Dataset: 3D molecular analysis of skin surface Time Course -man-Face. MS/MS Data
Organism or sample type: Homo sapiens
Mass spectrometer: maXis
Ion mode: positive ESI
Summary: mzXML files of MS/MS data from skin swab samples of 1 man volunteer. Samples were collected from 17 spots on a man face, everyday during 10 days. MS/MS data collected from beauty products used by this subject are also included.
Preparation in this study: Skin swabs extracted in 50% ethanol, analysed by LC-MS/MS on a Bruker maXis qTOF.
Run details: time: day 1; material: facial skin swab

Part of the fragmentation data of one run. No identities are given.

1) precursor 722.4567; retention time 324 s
122.006	8
132.986	10
211.120	9
233.047	8
250.876	9
255.128	7
255.808	9
303.114	8
305.141	10
313.218	8
317.080	8
342.215	7
360.818	7
390.409	8
394.300	9
395.245	14
415.232	8
418.345	11
436.236	8
437.194	100
438.129	8
438.195	58
439.204	10
440.189	8
441.154	7
460.299	7
543.239	7
563.270	8
634.896	8
644.445	10
650.075	8
672.791	7
701.425	7
707.384	9
719.387	8
719.445	8

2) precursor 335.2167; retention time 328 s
143.997	8
156.089	9
176.139	12
199.138	7
223.206	7
239.062	9
261.284	9
272.198	10
277.212	10
279.956	7
295.180	10
301.197	7
315.770	1
331.708	3
331.947	5
332.310	7
333.235	11
335.220	100

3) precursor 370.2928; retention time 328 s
121.962	10
123.123	10
127.119	12
135.078	11
164.928	17
165.020	12
229.949	10
245.106	14
246.251	15
258.889	9
260.278	12
268.171	9
268.266	73
269.265	16
299.194	10
301.056	11
303.024	9
303.703	9
303.814	9
311.224	12
315.720	8
319.206	9
322.207	10
325.980	14
329.742	9
333.275	11
341.170	14
346.995	9
354.266	16
354.307	11
355.248	11
357.329	11
363.940	9
368.209	13
368.235	11
370.294	100

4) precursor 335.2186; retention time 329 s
131.973	19
148.190	27
228.103	20
239.139	35
242.927	19
270.091	25
277.756	23
278.141	17
288.915	19
292.148	9
315.282	16
317.115	15
317.243	8
317.370	11
333.166	19
333.195	9
333.224	20
335.218	100

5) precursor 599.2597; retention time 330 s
134.993	8
139.074	8
142.937	21
162.951	4
209.184	8
261.931	5
269.170	7
271.286	7
310.280	6
310.996	7
311.135	22
312.116	7
312.129	7
312.139	10
313.123	6
329.139	7
347.185	8
351.175	9
351.246	6
375.215	7
384.397	6
425.240	6
439.839	6
453.140	5
535.907	7
563.407	7
572.195	6
575.346	7
578.376	6
581.314	8
582.337	5
596.314	6
596.431	7
597.228	9
597.357	6
599.264	100

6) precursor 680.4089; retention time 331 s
142.943	14
194.084	15
237.213	11
277.183	20
291.301	9
292.206	19
293.173	13
300.190	16
311.112	21
311.143	14
393.190	8
415.159	12
433.931	8
437.194	100
437.966	6
438.187	5
438.225	12
461.238	5
462.988	9
465.321	15
522.165	14
547.278	15
591.479	8
596.246	13
612.327	11
617.302	13
670.119	11
677.350	16
677.403	5
678.378	29
678.471	11

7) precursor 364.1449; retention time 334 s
88.944	12
130.942	11
151.084	31
154.937	45
166.180	5
167.054	46
184.212	43
211.094	47
223.140	41
250.089	40
305.132	97
323.117	70
323.176	52
324.108	23
340.714	40
341.122	100
342.124	48
343.113	47
344.246	48
344.318	83
359.137	51
362.195	34
362.222	60
362.309	33

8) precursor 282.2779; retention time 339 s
127.106	8
133.101	10
161.165	11
171.135	6
214.966	10
219.198	9
222.080	7
231.167	10
236.077	10
245.228	8
247.236	6
248.245	5
250.164	2
252.275	11
253.265	19
255.020	3
264.055	8
264.265	8
265.253	9
266.281	9
267.276	10
280.230	9
280.293	8
282.280	100

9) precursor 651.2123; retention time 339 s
163.113	16
192.877	9
200.100	10
227.136	9
243.156	10
268.142	12
296.937	13
310.010	11
312.120	9
317.151	10
322.275	11
323.119	15
335.200	13
337.105	100
338.108	30
339.118	10
339.219	12
353.121	10
366.142	9
379.119	11
384.318	14
411.238	15
491.362	18
509.073	10
509.324	9
510.308	9
519.308	9
574.325	11
591.314	10
607.339	10
608.291	16
625.219	11
626.235	10
634.364	11
648.848	10
649.405	11

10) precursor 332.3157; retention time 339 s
105.034	26
145.097	24
165.937	19
170.885	7
219.204	20
285.280	18
289.135	21
292.934	18
296.285	20
297.292	23
312.236	30
312.289	17
314.301	24
326.257	22
330.299	33
332.315	100

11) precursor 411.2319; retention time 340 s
119.086	14
147.077	20
156.953	12
204.900	17
215.016	13
223.117	19
311.119	13
313.124	20
329.132	4
331.153	10
337.207	23
343.132	8
344.135	14
345.995	12
363.219	14
363.257	4
371.194	8
373.079	11
391.090	7
391.212	10
395.229	16
408.224	22
408.760	17
409.058	6
409.086	12
409.233	16
409.284	16
411.232	100

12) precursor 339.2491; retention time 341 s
109.102	12
124.044	13
144.855	11
219.864	15
248.245	11
278.885	9
297.201	11
297.729	12
298.214	3
299.165	26
300.173	19
303.169	13
303.236	12
305.107	14
317.179	27
321.272	12
335.346	6
335.722	6
335.966	7
336.663	5
337.103	100
337.189	9
337.231	11
339.246	66

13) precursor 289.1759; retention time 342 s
127.056	22
144.102	15
220.937	11
236.086	18
244.048	12
245.137	17
269.267	16
270.276	15
287.138	14
289.175	100

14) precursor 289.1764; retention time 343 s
90.892	11
91.937	6
114.092	15
117.073	17
156.094	7
209.032	9
249.142	9
278.297	13
289.176	100

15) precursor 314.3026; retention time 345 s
113.091	30
149.068	47
153.090	51
193.162	57
228.031	29
267.113	43
268.266	44
279.291	60
293.064	70
295.221	47
296.291	59
297.289	56
298.307	51
309.954	54
312.135	84
312.218	63
312.715	56
314.298	100

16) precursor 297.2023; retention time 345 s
119.084	27
133.096	62
139.180	58
161.137	69
163.826	11
211.172	64
229.162	70
257.249	100
258.102	14
271.257	64
275.254	75
280.203	67
281.220	22
281.243	66
282.278	67
295.151	55
295.224	58
297.198	59

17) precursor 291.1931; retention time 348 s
141.001	10
158.112	36
188.901	11
199.230	38
215.769	37
220.100	22
225.106	27
226.923	26
235.129	39
253.214	4
258.230	39
270.097	25
275.193	37
289.101	13
291.196	100

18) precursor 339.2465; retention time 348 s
104.062	18
141.131	13
142.819	25
171.093	33
279.188	22
297.214	14
303.163	14
314.145	19
322.242	21
322.271	17
323.297	22
324.171	21
336.279	18
337.098	15
337.137	17
337.196	22
337.228	29
337.291	19
339.248	100

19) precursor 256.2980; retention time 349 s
87.920	6
114.005	7
124.023	16
151.140	15
187.005	13
191.178	18
201.137	10
208.218	9
234.947	8
237.225	15
256.300	100

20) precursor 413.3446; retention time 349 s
92.955	13
111.027	41
223.926	16
249.026	30
279.194	24
281.140	27
282.279	39
288.928	28
291.981	20
303.183	17
303.211	24
311.164	24
320.160	24
326.307	28
366.919	7
375.173	26
387.210	33
399.219	23
407.208	17
411.234	21
411.265	39
413.345	100

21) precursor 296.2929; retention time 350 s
119.021	35
123.110	21
151.119	38
215.054	31
239.120	26
239.225	19
250.070	14
252.872	16
255.115	26
257.249	28
266.291	24
277.216	20
296.295	100

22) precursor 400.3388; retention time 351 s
109.099	22
123.079	16
141.988	14
187.043	12
207.051	12
240.174	15
263.243	26
267.159	16
280.133	16
281.252	25
282.248	15
288.039	6
315.201	15
328.691	22
334.240	20
342.192	18
355.147	19
355.188	15
356.311	18
357.150	18
362.779	14
371.075	16
371.209	17
375.146	15
384.233	13
396.703	18
398.341	21
400.344	100

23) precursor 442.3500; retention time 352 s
136.916	10
144.099	12
162.108	15
189.884	11
191.181	14
215.127	12
222.119	11
223.747	8
281.233	10
283.762	13
353.899	15
354.322	14
355.233	13
356.194	10
357.160	13
358.715	7
382.194	14
383.179	15
383.269	13
385.157	13
388.077	10
393.261	14
402.719	19
413.215	13
425.199	12
439.246	11
440.465	11
442.350	100

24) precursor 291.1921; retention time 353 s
161.058	12
185.099	9
220.928	5
225.226	7
230.157	8
235.160	5
244.910	4
275.198	8
284.061	7
291.189	100

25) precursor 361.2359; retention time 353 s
105.069	53
148.044	46
203.138	38
228.007	26
249.136	34
249.183	36
261.033	38
283.219	37
294.869	52
297.207	50
303.187	29
324.186	28
327.235	35
331.668	48
341.302	43
355.702	52
359.213	35
359.266	31
361.235	100

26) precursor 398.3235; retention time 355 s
213.115	21
219.215	28
258.134	17
271.096	18
281.245	26
296.131	25
332.183	21
336.283	21
337.229	27
337.939	17
340.699	14
347.207	28
348.212	30
350.206	26
356.145	29
357.144	76
358.135	21
359.126	14
360.232	12
365.753	6
395.263	23
395.740	11
396.268	36
396.314	28
398.326	100

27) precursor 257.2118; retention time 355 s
96.089	52
127.110	77
136.119	61
139.109	82
148.081	82
149.136	62
151.004	57
153.124	70
167.141	71
170.010	98
179.102	80
196.180	100
196.914	18
205.122	54
218.859	14
219.212	57
220.083	29
221.190	82
237.214	98
241.100	87
241.217	57
255.229	25

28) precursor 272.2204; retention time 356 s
90.116	64
109.108	72
157.100	64
158.957	64
163.148	88
173.135	50
181.161	66
183.041	86
184.098	64
209.153	64
219.208	100
227.163	84
227.202	72
228.175	80
229.213	58
230.215	86
255.194	68
257.122	74

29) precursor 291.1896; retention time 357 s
79.935	21
156.930	23
199.987	21
227.094	27
275.165	35
289.153	100
289.293	22

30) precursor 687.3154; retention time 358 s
107.090	9
109.064	8
115.051	10
135.097	9
142.021	12
142.935	15
144.939	11
209.153	9
253.213	18
296.292	7
309.170	7
338.125	9
346.017	8
349.167	7
355.152	97
356.010	7
356.149	28
357.148	21
379.107	10
397.270	9
399.220	8
418.108	8
419.244	8
421.333	7
456.327	7
511.343	13
527.275	9
532.066	7
535.161	11
597.413	9
634.073	11
634.219	7
652.406	8
662.884	12
685.408	8
687.311	100

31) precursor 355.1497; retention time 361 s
127.056	1
134.101	1
138.132	1
142.934	1
151.116	1
237.017	2
240.850	1
243.132	2
249.821	2
250.876	1
255.156	2
259.168	2
291.026	1
291.199	1
296.933	2
307.189	1
313.182	3
313.225	1
313.253	1
314.187	1
318.875	1
320.997	1
326.379	1
331.190	1
331.308	2
332.189	1
340.259	1
352.041	1
352.205	1
353.223	2
353.259	1
355.152	100

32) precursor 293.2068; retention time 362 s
90.975	41
110.981	5
138.976	15
158.954	28
178.939	28
191.104	35
242.245	49
273.224	23
275.274	18
276.206	35
277.153	27
291.145	37
291.198	32
291.257	30
293.206	100

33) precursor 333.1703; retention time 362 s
113.060	14
136.086	9
137.128	12
199.045	9
201.050	14
204.089	8
222.154	13
233.905	13
240.779	12
253.214	100
253.238	14
253.284	6
254.220	54
256.847	9
273.152	12
289.175	13
295.252	12
313.905	8
316.322	12
331.182	14
331.208	11
331.334	13

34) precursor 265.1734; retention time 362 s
98.990	40
179.136	38
213.138	32
238.090	28
263.117	77
263.165	42
265.174	100

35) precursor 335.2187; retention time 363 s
103.883	33
206.130	41
232.133	70
253.213	82
254.070	37
254.226	58
277.034	56
289.196	30
294.169	44
294.199	54
315.240	51
326.282	54
331.795	27
332.241	38
332.981	33
335.220	100

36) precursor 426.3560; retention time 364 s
114.090	65
135.046	43
194.073	77
250.917	68
288.164	48
288.925	48
307.270	48
315.201	71
339.154	63
345.310	48
350.239	62
355.143	51
356.168	80
357.142	95
359.153	49
371.147	34
371.217	66
375.157	40
377.002	43
378.844	100
383.160	92
390.287	58
399.240	51
407.839	54
421.374	46
424.268	55
424.345	88
426.350	80

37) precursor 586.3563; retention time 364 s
113.007	7
115.083	7
123.085	7
211.106	5
221.139	7
229.228	6
232.916	8
235.129	6
241.783	5
255.242	6
265.161	7
309.183	6
310.185	8
315.194	5
331.178	7
350.653	7
360.217	7
431.956	5
433.305	6
500.188	8
505.808	6
516.816	6
519.176	7
550.340	6
550.845	6
560.316	6
570.334	8
573.318	8
575.374	7
576.348	7
577.950	8
583.338	6
583.894	6
584.392	9
586.361	100

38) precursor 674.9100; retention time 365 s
109.064	26
133.087	30
134.997	22
158.964	41
177.985	27
191.101	32
199.129	38
273.092	24
273.253	32
283.162	24
293.217	27
305.182	23
327.206	23
339.187	25
351.178	25
357.145	27
359.164	22
383.156	27
395.233	23
403.030	37
422.032	23
461.050	25
486.375	29
520.837	27
539.067	26
588.398	21
598.152	24
633.682	36
658.459	23
663.345	41
671.350	23
671.448	25
671.918	31
672.421	39
673.320	25
674.913	100

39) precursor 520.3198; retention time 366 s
184.069	5
189.114	6
199.087	6
243.125	6
273.846	10
315.190	5
324.774	8
338.279	9
351.115	6
357.156	6
395.213	8
409.227	5
410.189	5
429.721	6
437.356	10
438.363	5
439.746	10
442.304	6
447.203	5
453.301	7
454.149	5
454.272	7
458.310	7
485.296	6
498.214	8
503.296	6
503.336	6
510.830	8
514.313	5
517.088	5
517.233	8
517.264	5
517.844	7
518.351	12
520.321	100

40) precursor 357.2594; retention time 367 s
78.095	11
129.065	12
161.137	12
195.175	9
209.040	12
225.226	12
241.066	7
267.924	8
269.228	10
277.249	9
280.933	9
289.931	11
294.206	8
297.276	8
314.181	8
315.187	8
319.220	6
331.313	6
334.104	8
337.332	9
339.257	9
341.045	6
342.266	9
342.332	10
354.229	7
355.128	10
355.157	26
355.196	9
355.257	13
355.293	8
357.261	100
